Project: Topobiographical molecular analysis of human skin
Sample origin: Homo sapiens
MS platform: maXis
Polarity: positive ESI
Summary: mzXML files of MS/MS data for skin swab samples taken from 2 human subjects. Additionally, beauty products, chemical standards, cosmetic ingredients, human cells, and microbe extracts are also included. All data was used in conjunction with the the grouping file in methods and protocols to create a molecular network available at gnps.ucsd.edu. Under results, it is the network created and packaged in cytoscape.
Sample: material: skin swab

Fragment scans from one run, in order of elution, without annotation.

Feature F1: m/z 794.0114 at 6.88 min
peak_mz | Intensity
95.0490 | 9
133.0434 | 7
156.0760 | 7
161.1185 | 13
177.1078 | 11
193.1261 | 8
283.2620 | 100
284.2660 | 12
337.1109 | 12
393.2103 | 10
419.2149 | 10
437.2328 | 8
752.4605 | 13
753.4286 | 9
782.9987 | 10
783.5030 | 11
790.5886 | 30
791.4388 | 8
791.5204 | 62
791.5820 | 56
792.0297 | 33
794.0014 | 53

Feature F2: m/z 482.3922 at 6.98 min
peak_mz | Intensity
133.0858 | 22
134.0863 | 4
135.1039 | 4
141.1143 | 4
177.1101 | 19
177.1715 | 4
227.2373 | 6
239.1387 | 4
265.1624 | 10
271.2636 | 12
272.2618 | 7
283.1744 | 31
284.1801 | 9
315.2825 | 6
316.2925 | 3
351.8910 | 3
397.1926 | 4
421.1593 | 4
441.7361 | 4
465.3796 | 100
466.3802 | 31
467.3875 | 6

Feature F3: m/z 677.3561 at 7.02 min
peak_mz | Intensity
139.1102 | 5
142.9385 | 5
195.0558 | 6
223.1613 | 5
225.0960 | 6
231.1890 | 5
267.1790 | 5
283.2466 | 5
284.1105 | 5
290.2424 | 6
309.2860 | 5
330.7798 | 5
337.1068 | 22
355.2837 | 9
365.1350 | 31
513.3851 | 6
557.4028 | 14
558.4006 | 12
559.3961 | 5
653.8723 | 7
666.4387 | 6
677.3517 | 100

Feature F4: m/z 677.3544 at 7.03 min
peak_mz | Intensity
133.0882 | 10
142.9349 | 8
169.0832 | 6
236.2007 | 6
263.1128 | 6
281.1023 | 6
305.9105 | 6
309.2019 | 6
337.0985 | 21
338.1146 | 6
355.4277 | 6
365.1323 | 55
366.1402 | 13
369.1832 | 6
557.4045 | 23
558.4084 | 6
573.3865 | 6
577.4089 | 6
577.4484 | 6
629.8814 | 9
672.0832 | 6
677.3518 | 100

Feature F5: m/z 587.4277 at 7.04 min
peak_mz | Intensity
102.0663 | 10
133.0851 | 19
168.0997 | 9
177.1134 | 13
185.0884 | 9
287.2894 | 8
311.2982 | 9
338.7314 | 8
342.1871 | 8
419.7891 | 9
436.3617 | 9
507.0461 | 8
538.8410 | 9
539.3626 | 10
556.9012 | 11
575.7169 | 8
578.9086 | 13
579.4120 | 17
581.3853 | 12
581.7194 | 9
584.4655 | 9
587.4240 | 100

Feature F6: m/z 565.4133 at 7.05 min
peak_mz | Intensity
102.0679 | 8
133.0845 | 16
161.1311 | 6
197.2313 | 7
240.1157 | 6
311.2820 | 7
396.2735 | 7
405.1965 | 7
458.7892 | 7
484.8386 | 7
504.0867 | 6
516.8529 | 11
519.3326 | 6
556.8920 | 16
557.4041 | 29
557.6990 | 6
557.8994 | 11
559.0239 | 8
559.3713 | 18
559.4517 | 6
559.8610 | 13
565.4073 | 100

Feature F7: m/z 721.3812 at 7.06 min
peak_mz | Intensity
177.1157 | 7
236.2037 | 7
237.0570 | 7
271.1485 | 7
312.3001 | 10
315.2919 | 7
349.1808 | 7
353.1449 | 7
375.2243 | 6
416.2526 | 9
428.9304 | 6
476.3048 | 6
481.2555 | 6
557.3982 | 7
601.4297 | 20
602.4288 | 10
603.4290 | 9
619.4221 | 6
622.4437 | 7
704.4749 | 8
719.5061 | 8
721.3814 | 100

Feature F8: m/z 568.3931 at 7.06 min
peak_mz | Intensity
133.0860 | 42
155.0915 | 15
177.1184 | 21
243.1599 | 17
265.1517 | 16
281.1923 | 14
283.7452 | 16
343.2692 | 15
350.7838 | 18
364.7234 | 14
517.3575 | 19
519.3303 | 19
556.8934 | 34
557.3987 | 41
557.9052 | 28
559.3661 | 28
559.8814 | 24
564.7830 | 15
565.4166 | 84
565.9106 | 100
566.1635 | 20
566.4092 | 48

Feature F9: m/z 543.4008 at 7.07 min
peak_mz | Intensity
102.0699 | 4
133.0839 | 13
177.1111 | 5
199.1261 | 4
254.1400 | 7
283.1795 | 4
327.7456 | 4
333.1835 | 6
384.2396 | 4
441.8109 | 4
494.8385 | 8
495.3403 | 6
497.8273 | 7
534.8835 | 33
535.3889 | 15
535.8866 | 7
536.3796 | 7
537.3640 | 8
537.8666 | 16
540.4115 | 5
541.4380 | 4
543.3970 | 100

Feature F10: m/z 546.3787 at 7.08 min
peak_mz | Intensity
133.0853 | 18
177.1115 | 15
188.1003 | 11
199.1233 | 10
221.1349 | 13
287.1816 | 11
295.6855 | 12
327.7672 | 11
339.1230 | 11
352.2450 | 11
371.7892 | 11
494.8379 | 17
534.8838 | 48
535.3748 | 47
535.8907 | 15
537.3629 | 22
537.8611 | 24
543.3915 | 79
543.9008 | 92
544.3145 | 11
544.3939 | 19
546.3782 | 100

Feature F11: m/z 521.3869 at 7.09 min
peak_mz | Intensity
102.0659 | 8
124.0861 | 4
133.0851 | 17
144.0757 | 5
178.1120 | 4
208.1247 | 4
276.1575 | 6
414.7639 | 6
415.2605 | 7
470.3423 | 6
473.8391 | 7
475.3049 | 8
475.8044 | 7
512.0816 | 4
512.8710 | 38
513.3699 | 24
513.8732 | 11
514.3741 | 6
515.3462 | 25
515.8507 | 8
516.3601 | 5
521.3845 | 100

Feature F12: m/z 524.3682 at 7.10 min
peak_mz | Intensity
133.0847 | 12
177.1161 | 23
197.2313 | 9
265.1821 | 11
285.2811 | 10
331.2173 | 10
333.1850 | 10
415.2587 | 12
417.2246 | 13
419.2254 | 10
472.8233 | 15
512.8745 | 52
513.3705 | 45
513.8732 | 18
515.3477 | 38
516.3550 | 13
516.6945 | 10
521.3859 | 59
521.8848 | 100
522.2164 | 13
522.3828 | 15
524.3622 | 78

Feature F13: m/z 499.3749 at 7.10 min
peak_mz | Intensity
102.0719 | 8
120.0816 | 7
124.0861 | 13
133.0858 | 11
230.1471 | 8
243.1474 | 7
276.1575 | 8
305.7540 | 6
344.4231 | 6
392.7434 | 19
393.2425 | 9
396.2695 | 7
448.3478 | 7
450.8103 | 13
482.3396 | 11
490.8569 | 100
491.3593 | 39
491.8600 | 20
492.3630 | 10
493.3326 | 33
497.3723 | 7
499.3707 | 89

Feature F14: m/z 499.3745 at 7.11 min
peak_mz | Intensity
133.0893 | 10
177.1171 | 6
186.1312 | 5
252.1705 | 5
285.2839 | 5
392.7483 | 8
393.2514 | 6
421.1941 | 5
450.8085 | 8
481.2596 | 6
482.3659 | 7
482.8409 | 6
490.8598 | 83
491.3585 | 55
491.8619 | 12
492.3610 | 5
493.3376 | 42
493.8383 | 21
494.3395 | 7
496.4208 | 5
497.4152 | 9
499.3708 | 100

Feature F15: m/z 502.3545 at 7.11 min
peak_mz | Intensity
177.1069 | 20
177.1134 | 16
243.1429 | 18
285.2736 | 15
361.2384 | 14
377.2109 | 14
384.2340 | 25
395.2293 | 21
421.1945 | 16
453.2872 | 18
490.8543 | 71
491.3605 | 100
491.8639 | 65
492.3476 | 26
492.8652 | 17
493.3354 | 81
493.8362 | 54
494.3353 | 16
499.3712 | 94
499.8696 | 94
500.3254 | 24
500.3700 | 33

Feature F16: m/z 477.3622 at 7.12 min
peak_mz | Intensity
133.0858 | 12
177.1092 | 20
199.1317 | 8
221.1346 | 19
232.1360 | 8
254.1452 | 8
265.1581 | 13
285.2827 | 14
328.2653 | 9
362.2162 | 15
365.1297 | 11
373.2109 | 20
373.7141 | 9
439.1756 | 9
460.3375 | 16
468.8446 | 100
469.3434 | 81
469.8422 | 14
471.3220 | 53
471.8255 | 33
472.3247 | 9
477.3586 | 77

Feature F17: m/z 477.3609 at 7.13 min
peak_mz | Intensity
133.0877 | 11
155.1014 | 7
177.1105 | 6
232.1272 | 9
276.1501 | 10
285.2774 | 9
308.2273 | 7
329.3055 | 7
337.1033 | 7
362.7247 | 11
363.2251 | 8
370.7324 | 14
373.2109 | 6
437.2385 | 7
468.8453 | 91
469.3440 | 75
469.8468 | 27
471.3250 | 63
471.6690 | 6
471.8250 | 31
472.3268 | 10
477.3575 | 100

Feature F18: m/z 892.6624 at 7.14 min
peak_mz | Intensity
133.0851 | 6
171.1422 | 2
175.0977 | 2
177.1184 | 2
197.2241 | 2
213.1600 | 2
283.1862 | 2
307.1811 | 2
311.2971 | 3
329.3073 | 3
330.3123 | 3
365.1450 | 4
369.8788 | 2
722.9640 | 2
792.3992 | 2
806.2324 | 2
875.6304 | 6
876.6267 | 4
885.5851 | 3
886.5992 | 2
889.5735 | 2
892.6565 | 100

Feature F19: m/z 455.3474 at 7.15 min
peak_mz | Intensity
133.0831 | 13
141.1167 | 9
197.2230 | 9
243.1441 | 6
308.2260 | 7
333.1893 | 7
340.2079 | 8
348.7242 | 10
351.2014 | 17
414.0490 | 7
427.3083 | 10
435.3739 | 8
438.3231 | 14
446.8321 | 100
447.3333 | 46
447.7981 | 7
447.8376 | 9
448.8522 | 7
449.3065 | 46
449.8066 | 32
450.3103 | 23
455.3420 | 47

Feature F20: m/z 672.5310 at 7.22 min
peak_mz | Intensity
111.1135 | 6
112.1200 | 5
133.0859 | 13
158.0743 | 5
159.1435 | 5
177.1109 | 10
184.8883 | 5
253.1882 | 6
283.1740 | 8
283.2641 | 24
285.2855 | 6
327.2094 | 7
336.4007 | 6
373.3318 | 5
515.2944 | 6
526.2695 | 5
655.4991 | 44
656.5052 | 13
657.5042 | 7
663.9402 | 6
664.4291 | 13
672.5212 | 100

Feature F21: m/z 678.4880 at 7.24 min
peak_mz | Intensity
169.0725 | 6
252.1548 | 6
283.2578 | 9
285.2744 | 6
311.2884 | 13
312.2943 | 7
317.2100 | 5
337.1004 | 31
338.1082 | 19
365.1358 | 39
366.1407 | 19
665.1147 | 6
668.4106 | 6
669.7786 | 9
671.4210 | 6
672.7611 | 6
674.5272 | 5
674.9419 | 6
675.4169 | 8
675.5366 | 10
676.9395 | 5
678.4819 | 100

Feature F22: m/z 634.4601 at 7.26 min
peak_mz | Intensity
146.0871 | 8
173.1532 | 9
217.0994 | 9
221.1328 | 12
267.1624 | 9
274.1456 | 8
283.2611 | 41
284.2664 | 8
311.2888 | 13
312.3018 | 10
340.1780 | 11
341.2312 | 8
365.1346 | 11
373.2241 | 9
481.2595 | 14
622.3835 | 13
628.7222 | 11
630.5148 | 10
630.8925 | 12
631.4153 | 19
632.9083 | 14
634.4565 | 100

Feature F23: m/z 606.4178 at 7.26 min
peak_mz | Intensity
133.0845 | 10
221.1401 | 7
251.1769 | 8
283.2636 | 100
284.2649 | 38
285.2679 | 8
292.7233 | 8
307.1634 | 8
307.6688 | 8
365.1309 | 19
375.1894 | 8
401.6620 | 7
551.2988 | 6
580.8034 | 7
597.9034 | 9
598.0549 | 9
598.3967 | 16
600.8697 | 12
601.3700 | 11
603.7291 | 9
604.4105 | 10
606.4133 | 96

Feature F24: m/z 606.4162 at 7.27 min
peak_mz | Intensity
117.0937 | 5
123.1157 | 5
133.0846 | 7
163.0725 | 7
219.1186 | 5
283.2629 | 75
284.2633 | 13
344.9876 | 5
365.1370 | 13
476.5041 | 5
596.7957 | 5
597.8994 | 17
598.3972 | 16
598.5795 | 5
598.9075 | 7
599.3565 | 6
600.3892 | 20
601.3749 | 6
603.3801 | 5
603.7471 | 9
604.4108 | 7
606.4132 | 100

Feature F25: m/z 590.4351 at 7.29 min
peak_mz | Intensity
110.1060 | 5
111.0437 | 5
133.0854 | 9
177.1104 | 5
224.7769 | 8
247.2913 | 5
251.1204 | 5
268.1645 | 5
283.2625 | 58
284.2693 | 23
311.2902 | 9
339.2585 | 5
362.1914 | 5
397.3270 | 5
508.2108 | 5
578.3676 | 6
586.8788 | 7
587.3671 | 12
587.4838 | 10
587.8899 | 9
588.4377 | 7
590.4322 | 100

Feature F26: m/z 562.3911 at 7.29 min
peak_mz | Intensity
99.0475 | 5
133.0855 | 7
177.1094 | 4
262.7936 | 5
274.1359 | 4
275.0914 | 4
283.2627 | 100
284.2641 | 18
347.1701 | 4
371.2412 | 6
392.2154 | 4
415.3445 | 4
436.3742 | 6
538.1582 | 5
553.8735 | 16
554.3695 | 16
554.8713 | 6
555.3807 | 7
556.3486 | 10
556.8543 | 10
559.3882 | 6
562.3870 | 82

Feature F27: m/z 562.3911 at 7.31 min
peak_mz | Intensity
111.0425 | 4
133.0854 | 8
166.0898 | 5
208.1159 | 4
217.1403 | 4
233.1669 | 5
283.2616 | 100
284.2665 | 18
291.2231 | 4
295.1911 | 4
304.1323 | 5
305.1560 | 5
327.1984 | 5
435.2265 | 4
456.8086 | 4
553.8738 | 25
554.3745 | 25
554.7397 | 5
554.8752 | 14
556.3553 | 13
556.8493 | 7
562.3867 | 93

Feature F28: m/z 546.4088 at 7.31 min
peak_mz | Intensity
138.0567 | 10
163.0902 | 11
177.1134 | 9
199.1456 | 11
201.1680 | 10
230.1077 | 12
239.1644 | 10
240.2387 | 10
248.1328 | 11
283.2625 | 100
284.2665 | 44
285.2700 | 12
296.1552 | 13
415.7290 | 11
440.2989 | 12
482.2761 | 11
488.2675 | 12
542.8491 | 11
543.4432 | 16
543.8605 | 18
544.3325 | 11
546.4064 | 88

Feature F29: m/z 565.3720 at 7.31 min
peak_mz | Intensity
113.0608 | 8
178.1198 | 9
221.1341 | 14
263.1447 | 10
283.2630 | 100
284.2640 | 25
285.2722 | 20
329.1974 | 10
365.1407 | 11
373.2816 | 11
410.2624 | 9
438.2321 | 9
554.3759 | 34
556.3519 | 15
556.8458 | 19
558.3654 | 9
561.3849 | 8
562.3853 | 51
562.8909 | 36
563.3233 | 19
563.3932 | 14
565.3671 | 62

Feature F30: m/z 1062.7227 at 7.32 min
peak_mz | Intensity
139.0748 | 6
141.1120 | 6
171.0639 | 7
269.1353 | 7
283.2625 | 100
284.2656 | 19
285.2654 | 6
348.1335 | 6
447.2850 | 6
481.6737 | 7
525.3300 | 6
648.7618 | 6
791.9058 | 6
1001.2664 | 6
1018.9019 | 5
1034.7079 | 6
1045.7036 | 4
1047.6901 | 5
1060.7971 | 6
1062.7161 | 73
